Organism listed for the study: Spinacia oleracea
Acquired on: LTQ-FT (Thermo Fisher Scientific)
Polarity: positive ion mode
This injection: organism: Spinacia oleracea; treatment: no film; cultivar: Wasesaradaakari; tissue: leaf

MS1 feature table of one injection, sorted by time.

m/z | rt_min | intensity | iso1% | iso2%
368.564 | 45.87 | 7.5e3 | - | -
378.030 | 45.87 | 7.5e3 | - | -
1382.067 | 45.91 | 1.3e4 | - | -
394.889 | 45.91 | 1.0e4 | - | -
814.634 | 45.91 | 9.9e3 | - | -
843.456 | 45.91 | 8.6e3 | 48 | -
368.567 | 45.91 | 7.8e3 | - | -
368.570 | 45.91 | 7.6e3 | - | -
784.478 | 45.94 | 2.0e4 | 46 | -
757.527 | 45.94 | 1.9e4 | - | -
595.474 | 45.94 | 1.9e4 | - | -
552.849 | 45.94 | 1.8e4 | - | -
853.477 | 45.94 | 1.8e4 | - | -
621.272 | 45.94 | 1.6e4 | - | -
960.578 | 45.94 | 1.4e4 | - | -
496.341 | 45.94 | 1.3e4 | - | -
394.893 | 45.94 | 1.3e4 | - | -
921.399 | 45.94 | 1.2e4 | - | -
460.707 | 45.94 | 1.1e4 | - | -
462.395 | 45.97 | 2.9e4 | 28 | -
308.001 | 45.97 | 2.8e4 | 21 | -
743.608 | 45.97 | 2.4e4 | - | -
1280.214 | 45.97 | 1.3e4 | - | -
335.258 | 45.97 | 1.3e4 | - | -
937.551 | 45.97 | 1.3e4 | - | -
1021.660 | 45.97 | 1.2e4 | 56 | -
762.603 | 45.97 | 1.1e4 | - | -
1312.625 | 45.97 | 8.7e3 | - | -
772.587 | 46.00 | 2.1e4 | - | -
1286.703 | 46.00 | 1.3e4 | 77 | 38
1261.699 | 46.00 | 1.3e4 | - | -
940.600 | 46.00 | 7.7e3 | - | -
613.468 | 46.03 | 2.6e4 | 41 | 12
853.142 | 46.03 | 2.0e4 | - | -
601.411 | 46.03 | 9.7e3 | 51 | -
717.593 | 46.03 | 9.4e3 | - | -
603.434 | 46.06 | 2.3e4 | - | -
691.088 | 46.06 | 1.7e4 | - | -
789.812 | 46.06 | 1.4e4 | - | -
552.873 | 46.06 | 1.4e4 | - | -
